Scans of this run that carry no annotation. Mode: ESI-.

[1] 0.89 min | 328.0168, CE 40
#MZ,int
116.9287,1000
166.0546,164
150.4672,33
201.0668,31

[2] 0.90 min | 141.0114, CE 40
#MZ,int
141.0116,1000
132.7225,329
59.6784,307
81.8205,275

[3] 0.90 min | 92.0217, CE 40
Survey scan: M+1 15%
#MZ,int
75.9902,1000
75.9944,302
74.9907,219
59.9669,174

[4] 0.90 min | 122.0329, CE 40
#MZ,int
76.5933,1000
94.3960,985
73.3031,946

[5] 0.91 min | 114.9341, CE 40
#MZ,int
114.9341,1000
97.9315,292
63.9112,15

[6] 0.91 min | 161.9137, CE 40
#MZ,int
115.9208,1000
161.9138,163
144.8917,36

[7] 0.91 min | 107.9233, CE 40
#MZ,int
99.9258,1000
69.0897,66
89.9362,62

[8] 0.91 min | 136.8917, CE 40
#MZ,int
136.8918,1000
65.0015,92
117.0166,48
60.9134,40
99.9255,35
76.0968,32

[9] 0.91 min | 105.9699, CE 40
#MZ,int
59.9964,1000
78.9589,788
105.9706,99
54.8929,78

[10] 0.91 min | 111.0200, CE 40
#MZ,int
111.0202,1000
55.1918,354
51.7387,307
50.3154,302
69.3177,300

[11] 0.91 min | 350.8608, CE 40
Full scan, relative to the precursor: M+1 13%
#MZ,int
116.9285,1000
350.8586,92
229.1467,67
259.2285,61
57.9817,59
94.8605,55
249.2528,53
325.1501,51
220.1402,51
99.1004,48

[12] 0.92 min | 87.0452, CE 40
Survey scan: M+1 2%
#MZ,int
87.0452,1000
78.9589,68

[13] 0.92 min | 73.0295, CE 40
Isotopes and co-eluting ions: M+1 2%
#MZ,int
73.0295,1000
59.2345,16

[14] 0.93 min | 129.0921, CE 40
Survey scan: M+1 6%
#MZ,int
129.0921,1000
104.5038,146
66.5806,134
108.3285,132

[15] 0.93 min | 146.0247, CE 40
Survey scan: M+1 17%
#MZ,int
146.0253,1000
103.2385,208
108.1279,192
72.5054,187
82.2817,185
73.3923,177
122.5366,176
77.4752,174
66.0803,171
71.8716,170

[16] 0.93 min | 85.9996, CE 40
#MZ,int
85.9997,1000
71.0401,34
60.3912,33
55.7328,32

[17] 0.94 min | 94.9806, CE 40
#MZ,int
77.9696,1000

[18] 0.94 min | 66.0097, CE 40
#MZ,int
66.0097,1000
51.0706,13

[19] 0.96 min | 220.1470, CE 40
#MZ,int
220.1470,1000
205.1237,285
148.0534,62
205.1025,21
202.8507,17
151.9170,13
82.9131,12

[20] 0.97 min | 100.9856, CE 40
#MZ,int
56.9955,1000

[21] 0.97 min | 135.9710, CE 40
#MZ,int
109.9421,1000
135.9712,187

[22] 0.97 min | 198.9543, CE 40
#MZ,int
198.9546,1000
93.0349,296
180.9431,133

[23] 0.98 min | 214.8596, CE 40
#MZ,int
197.8567,1000
214.8596,648
114.9341,331
116.9286,306
97.9316,32

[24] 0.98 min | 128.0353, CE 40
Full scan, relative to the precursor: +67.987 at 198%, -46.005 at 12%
#MZ,int
128.0351,1000
68.4935,306
52.1265,289
53.0366,274
52.5271,264
52.2292,260

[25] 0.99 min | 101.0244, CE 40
#MZ,int
54.5915,1000
56.1055,961

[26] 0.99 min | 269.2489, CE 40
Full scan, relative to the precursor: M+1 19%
#MZ,int
269.2487,1000
54.0067,27

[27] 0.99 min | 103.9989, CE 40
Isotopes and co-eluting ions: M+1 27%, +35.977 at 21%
#MZ,int
77.6210,1000
57.2511,882
60.0089,809
98.0655,808
94.4868,730

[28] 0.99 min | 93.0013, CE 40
#MZ,int
65.0396,1000
74.9908,430
76.9875,267

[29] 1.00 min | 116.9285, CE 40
#MZ,int
100.9259,1000

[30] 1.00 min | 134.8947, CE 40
#MZ,int
134.8947,1000
99.9259,49
107.0505,13

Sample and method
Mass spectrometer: Thermo Q Exactive HF-X Orbitrap
Method: negative ion data-dependent MS/MS
Run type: pooled QC
Run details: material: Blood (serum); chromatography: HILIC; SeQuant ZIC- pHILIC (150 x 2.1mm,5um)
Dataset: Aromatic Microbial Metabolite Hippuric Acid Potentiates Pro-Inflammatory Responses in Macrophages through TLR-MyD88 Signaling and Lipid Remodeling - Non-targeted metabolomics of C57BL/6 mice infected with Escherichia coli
